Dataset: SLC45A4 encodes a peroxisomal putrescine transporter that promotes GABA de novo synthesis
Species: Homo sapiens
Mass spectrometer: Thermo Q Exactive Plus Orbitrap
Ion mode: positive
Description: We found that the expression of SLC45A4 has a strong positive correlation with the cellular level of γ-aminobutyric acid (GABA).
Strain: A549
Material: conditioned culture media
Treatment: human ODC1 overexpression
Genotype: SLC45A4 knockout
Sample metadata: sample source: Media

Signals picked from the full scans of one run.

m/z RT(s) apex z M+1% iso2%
150.076 1006 6.2e4 - - -
211.096 1006 5.9e4 - - -
134.118 1006 3.8e4 - - -
128.107 1006 3.8e4 - - -
185.117 1007 6.1e4 - - -
376.211 1007 4.6e4 - - -
162.113 1007 4.5e4 - - -
200.968 1007 4.2e4 - - -
166.052 1007 4.3e4 - - -
126.055 1008 4.0e4 - - -
154.086 1008 5.3e4 - - -
222.149 1008 4.1e4 - - -
345.231 1009 8.6e4 - - -
429.275 1009 5.1e4 - - -
150.091 1009 4.2e4 - - -
211.096 1009 6.5e4 - - -
103.051 1009 5.3e4 - - -
207.086 1009 4.8e4 - - -
268.176 1009 4.0e4 - - -
267.120 1010 6.1e4 - - -
278.212 1010 4.1e4 - - -
212.128 1010 4.0e4 - - -
228.159 1010 4.0e4 - - -
246.170 1010 4.2e4 - - -
168.066 1010 3.8e4 - - -
183.113 1011 3.9e4 - - -
259.115 1011 4.7e4 - - -
126.066 1011 4.3e4 - - -
173.129 1011 4.1e4 - - -
152.100 1011 2.2e5 - - -
121.065 1011 7.3e4 - - -
211.096 1011 6.7e4 - - -
253.044 1011 4.2e4 - - -
245.100 1011 4.0e4 - - -
225.110 1011 4.0e4 - - -
200.023 1012 4.3e4 - - -
227.089 1012 3.9e4 - - -
100.051 1012 3.8e4 - - -
193.123 1013 4.1e4 - - -
87.067 1013 4.4e4 - - -
214.180 1013 4.0e4 - - -
432.281 1013 2.0e5 - - -
216.123 1013 4.7e4 - - -
195.114 1014 7.2e4 - - -
211.096 1014 6.7e4 - - -
327.201 1014 4.3e4 - - -
473.301 1014 4.0e4 - - -
237.164 1014 4.1e4 - - -
256.264 1014 4.1e4 - - -
159.077 1014 3.8e4 - - -
184.133 1014 6.1e4 - - -
180.095 1014 6.1e4 - - -
451.288 1014 4.3e4 - - -
124.040 1014 3.8e4 - - -
182.082 1015 4.4e4 - - -
724.469 1015 4.1e4 - - -
144.066 1015 3.8e4 - - -
125.032 1015 5.8e4 - - -
211.096 1016 7.2e4 - - -
128.107 1016 4.5e4 - - -
222.170 1016 4.2e4 - - -
183.113 1016 3.9e4 - - -
198.185 1016 3.8e4 - - -
181.122 1016 3.8e4 - - -
562.343 1016 5.5e4 - - -
202.108 1016 4.4e4 - - -
231.084 1016 3.9e4 - - -
134.118 1016 3.8e4 - - -
241.105 1016 4.9e4 - - -
142.939 1016 4.8e4 - - -
187.144 1016 4.0e4 - - -
220.926 1017 1.6e5 - - -
246.170 1017 4.1e4 - - -
123.117 1017 4.1e4 - - -
151.087 1018 4.7e4 - - -
100.087 1018 4.3e4 - - -
227.089 1018 3.9e4 - - -
222.149 1018 3.9e4 - - -
168.066 1019 4.1e4 - - -
239.164 1019 4.1e4 - - -
214.988 1020 4.1e4 - - -
192.123 1020 8.1e4 - - -
95.086 1020 5.3e4 - - -
228.150 1020 4.6e4 - - -
203.053 1020 4.4e4 - - -
240.108 1021 4.4e4 - - -
111.067 1021 4.2e4 - - -
392.288 1021 3.8e4 - - -
211.096 1021 6.3e4 - - -
77.113 1021 4.3e4 - - -
186.149 1022 4.1e4 - - -
107.967 1022 4.1e4 - - -
206.129 1022 3.9e4 - - -
281.159 1022 3.9e4 - - -
193.123 1022 3.8e4 - - -
164.930 1022 1.6e5 - - -
200.989 1022 4.8e4 - - -
261.131 1022 3.8e4 - - -
211.096 1022 5.1e4 - - -
151.087 1022 3.9e4 - - -
78.119 1023 7.4e4 - - -
326.254 1023 4.7e4 - - -
212.128 1024 4.1e4 - - -
282.191 1024 7.5e4 - - -
351.213 1024 6.6e4 - - -
429.275 1024 5.1e4 - - -
724.469 1024 4.5e4 - - -
433.284 1024 4.1e4 - - -
266.124 1024 3.9e4 - - -
186.149 1024 4.0e4 - - -
182.082 1025 3.9e4 - - -
178.022 1025 1.4e5 - - -
230.175 1025 6.6e4 - - -
211.096 1025 6.5e4 - - -
158.922 1025 6.0e4 - - -
214.988 1025 4.6e4 - - -
77.113 1025 3.9e4 - - -
144.066 1025 3.9e4 - - -
131.086 1026 1.4e5 - - -
606.370 1026 4.1e4 - - -
183.113 1026 3.9e4 - - -
206.028 1026 6.2e4 - - -
186.996 1027 5.1e4 - - -
180.160 1027 3.8e4 - - -
95.146 1027 6.0e4 - - -
153.103 1027 4.1e4 - - -
197.122 1027 9.7e4 - - -
151.087 1027 4.5e4 - - -
222.170 1029 4.3e4 - - -
202.108 1029 4.1e4 - - -
169.123 1029 3.8e4 - - -
278.212 1029 3.8e4 - - -
212.128 1029 3.9e4 - - -
159.077 1029 3.9e4 - - -
184.097 1030 3.9e4 - - -
211.096 1030 5.7e4 - - -
451.288 1030 4.2e4 - - -
437.291 1031 8.9e4 2 46 -
296.171 1031 4.7e4 - - -
197.128 1031 4.5e4 - - -
219.110 1031 4.4e4 - - -
84.045 1031 4.0e4 - - -
460.312 1031 1.0e5 - - -
146.165 1031 6.1e4 - - -
255.120 1031 4.1e4 - - -
203.053 1031 4.0e4 - - -
206.129 1031 3.9e4 - - -
170.137 1031 4.2e4 - - -
229.236 1031 3.8e4 - - -
371.316 1031 3.8e4 - - -
150.113 1032 4.5e4 - - -
173.129 1032 3.8e4 - - -
414.270 1032 4.4e4 - - -
395.239 1033 4.0e4 - - -
134.118 1034 4.3e4 - - -
503.330 1034 4.2e4 - - -
218.139 1034 3.8e4 - - -
193.107 1034 1.2e5 - - -
166.052 1035 4.3e4 - - -
169.127 1035 1.0e5 - - -
126.066 1036 3.8e4 - - -
171.113 1036 4.1e4 - - -
106.050 1036 3.8e4 - - -
185.129 1036 6.3e4 - - -
211.096 1036 6.0e4 - - -
255.120 1036 4.0e4 - - -
112.112 1036 3.9e4 - - -
107.967 1036 3.9e4 - - -
197.090 1037 5.6e4 - - -
131.082 1037 4.8e4 - - -
433.284 1037 4.1e4 - - -
183.062 1037 3.9e4 - - -
214.988 1037 4.9e4 - - -
194.139 1037 4.3e4 - - -
99.081 1038 4.2e4 - - -
196.133 1039 4.3e4 - - -
84.045 1039 3.9e4 - - -
376.211 1040 3.9e4 - - -
126.055 1040 3.9e4 - - -
262.165 1041 4.4e4 - - -
259.115 1042 4.5e4 - - -
302.196 1042 3.8e4 - - -
227.139 1043 1.4e5 - - -
87.067 1043 4.6e4 - - -
205.107 1043 4.1e4 - - -
187.144 1043 4.0e4 - - -
249.073 1043 4.0e4 - - -
139.075 1043 3.8e4 - - -
222.149 1043 3.9e4 - - -
211.096 1044 5.3e4 - - -
173.129 1044 3.9e4 - - -
151.087 1045 4.2e4 - - -
247.004 1045 6.5e4 - - -
451.288 1045 4.7e4 - - -
150.113 1045 4.3e4 - - -
399.249 1045 4.0e4 - - -
437.792 1045 4.0e4 - - -
636.417 1045 8.2e4 - - -
433.284 1046 4.1e4 - - -
222.170 1046 3.9e4 - - -
184.889 1046 4.4e4 - - -
100.087 1046 4.3e4 - - -
266.160 1046 4.1e4 - - -
355.233 1047 7.0e4 - - -
296.171 1047 4.7e4 - - -
606.370 1047 4.2e4 - - -
252.189 1047 4.0e4 - - -
211.096 1047 5.6e4 - - -
351.178 1048 5.2e4 - - -
262.165 1048 4.3e4 - - -
108.081 1048 3.8e4 - - -
316.197 1049 1.8e5 - - -
180.139 1049 3.8e4 - - -
592.391 1050 1.0e5 - - -
429.275 1050 5.8e4 - - -
237.164 1050 4.4e4 - - -
249.073 1050 3.8e4 - - -
231.084 1050 3.8e4 - - -
247.034 1050 3.8e4 - - -
473.301 1050 4.9e4 - - -
214.988 1050 4.7e4 - - -
151.087 1050 4.3e4 - - -
376.211 1050 3.9e4 - - -
143.082 1050 3.9e4 - - -
166.052 1051 4.7e4 - - -
78.119 1051 4.1e4 - - -
219.123 1052 9.4e4 - - -
503.330 1052 5.1e4 - - -
168.066 1052 4.2e4 - - -
110.072 1052 3.9e4 - - -
106.050 1052 3.9e4 - - -
119.082 1053 5.4e4 - - -
173.129 1054 3.9e4 - - -
151.087 1054 4.5e4 - - -
414.270 1054 4.1e4 - - -
199.046 1054 3.8e4 - - -
241.105 1055 4.5e4 - - -
244.166 1055 6.5e4 - - -
196.133 1055 4.0e4 - - -
203.053 1055 3.8e4 - - -
448.276 1055 3.8e4 - - -
143.082 1055 4.1e4 - - -
135.102 1056 5.4e4 - - -
123.117 1056 3.8e4 - - -
395.239 1056 4.0e4 - - -
124.040 1056 3.8e4 - - -
222.006 1057 4.5e4 - - -
233.100 1057 4.6e4 - - -
415.780 1057 4.5e4 - - -
141.091 1057 3.9e4 - - -
504.338 1058 1.1e5 - - -
201.073 1058 4.9e4 - - -
205.107 1058 4.4e4 - - -
327.201 1058 4.4e4 - - -
197.128 1058 4.2e4 - - -
144.928 1058 7.7e4 - - -
255.120 1059 4.2e4 - - -
162.113 1059 3.9e4 - - -
99.081 1060 4.0e4 - - -
109.076 1060 3.8e4 - - -
200.023 1061 4.9e4 - - -
100.087 1061 4.1e4 - - -
183.113 1061 3.9e4 - - -
283.175 1062 1.5e5 - - -
124.040 1062 3.8e4 - - -
272.170 1062 1.9e5 - - -
211.096 1062 5.2e4 - - -
199.046 1063 3.9e4 - - -
429.275 1064 4.0e4 - - -
133.086 1064 2.2e5 - - -
548.364 1064 1.0e5 - - -
562.344 1064 4.1e4 - - -
222.170 1064 4.1e4 - - -
184.097 1065 3.9e4 - - -
180.087 1065 4.0e4 - - -
138.030 1065 4.2e4 - - -
127.087 1066 1.3e5 - - -
416.286 1066 9.1e4 - - -
393.265 1066 9.5e4 - - -
116.090 1066 8.4e4 - - -
404.249 1066 7.4e4 - - -
194.139 1066 4.4e4 - - -
191.103 1066 4.4e4 - - -
433.284 1066 3.9e4 - - -
376.211 1066 3.8e4 - - -
406.280 1066 1.1e5 - - -
399.178 1066 5.1e4 - - -
181.122 1066 4.3e4 - - -
302.269 1067 5.5e4 - - -
162.091 1067 3.9e4 - - -
247.227 1068 6.7e4 - - -
255.207 1068 4.4e4 - - -
211.133 1068 4.3e4 - - -
270.279 1068 4.3e4 - - -
288.254 1068 4.1e4 - - -
392.265 1069 9.2e4 - - -
182.118 1069 1.5e5 - - -
304.285 1069 1.1e5 - - -
237.144 1069 8.8e4 - - -
123.117 1069 4.2e4 - - -
228.150 1070 6.1e4 - - -
227.212 1070 5.3e4 - - -
318.264 1070 4.9e4 - - -
268.176 1070 4.2e4 - - -
153.103 1070 4.1e4 - - -
134.118 1070 3.9e4 - - -
311.206 1070 1.3e5 - - -
264.253 1070 7.2e4 - - -
244.227 1070 6.0e4 - - -
278.212 1070 5.6e4 - - -
272.258 1070 4.7e4 - - -
562.343 1070 4.6e4 - - -
217.118 1070 4.5e4 - - -
141.102 1070 4.5e4 - - -
211.097 1070 6.9e4 - - -
344.207 1070 4.5e4 - - -
306.264 1070 4.0e4 - - -
212.128 1070 4.0e4 - - -
284.185 1070 3.9e4 - - -
207.087 1070 3.9e4 - - -
109.076 1070 3.8e4 - - -
209.154 1071 3.9e4 - - -
284.295 1071 4.8e4 - - -
172.133 1071 8.1e4 - - -
95.086 1071 4.9e4 - - -
354.264 1071 4.5e4 - - -
179.128 1071 4.3e4 - - -
226.180 1072 1.8e5 - - -
267.180 1072 1.1e5 - - -
256.155 1072 6.8e4 - - -
276.196 1072 5.1e4 - - -
139.075 1072 4.2e4 - - -
106.050 1072 4.0e4 - - -
240.181 1072 5.9e4 - - -
216.160 1072 3.8e4 - - -
370.244 1073 5.5e4 - - -
226.165 1073 4.7e4 - - -
376.211 1073 4.0e4 - - -
389.346 1074 1.1e5 - - -
416.374 1074 7.1e4 - - -
326.217 1074 6.6e4 - - -
402.358 1074 5.6e4 - - -
180.138 1074 4.8e4 - - -
222.149 1074 4.7e4 - - -
108.081 1074 4.6e4 - - -
143.082 1074 3.9e4 - - -
194.139 1074 3.8e4 - - -
139.075 1074 4.5e4 - - -
225.196 1074 3.8e4 - - -
202.108 1075 4.2e4 - - -
189.073 1075 2.1e5 - - -
163.133 1075 1.8e5 - - -
230.248 1075 1.1e5 - - -
180.102 1075 8.4e4 - - -
214.144 1075 8.1e4 - - -
413.266 1075 8.1e4 - - -
222.062 1075 4.5e4 - - -
162.091 1075 4.4e4 - - -
141.091 1075 4.1e4 - - -
197.128 1075 4.0e4 - - -
384.326 1075 6.2e4 - - -
414.270 1075 5.4e4 - - -
214.180 1075 4.8e4 - - -
335.181 1075 4.2e4 - - -
210.185 1075 4.1e4 - - -
228.159 1075 4.1e4 - - -
354.264 1075 3.9e4 - - -
123.081 1076 9.4e4 - - -
233.079 1076 8.0e4 - - -
186.149 1076 4.5e4 - - -
234.134 1076 1.7e5 - - -
240.884 1076 4.7e4 - - -
151.087 1077 6.2e4 - - -
337.105 1077 1.5e5 - - -
365.136 1077 1.3e5 - - -
198.149 1077 9.7e4 - - -
168.102 1077 7.8e4 - - -
150.091 1077 5.2e4 - - -
180.160 1077 4.4e4 - - -
150.113 1077 4.0e4 - - -
154.123 1078 6.4e4 - - -
227.175 1078 4.9e4 - - -
186.953 1078 4.2e4 - - -
123.100 1078 1.3e5 - - -
289.293 1078 4.7e4 - - -
239.164 1078 5.0e4 - - -
107.967 1078 5.0e4 - - -
420.319 1080 1.2e5 - - -
488.395 1080 2.3e5 1 28 -
441.298 1080 1.6e5 1 26 -
191.092 1080 4.2e4 - - -
477.369 1080 7.0e4 - - -
123.092 1081 4.7e4 - - -
493.350 1081 4.5e4 - - -
261.110 1082 1.8e5 - - -
196.133 1082 5.3e4 - - -
253.044 1082 4.0e4 - - -
195.186 1082 3.9e4 - - -
354.264 1082 3.8e4 - - -
130.123 1083 4.5e4 - - -
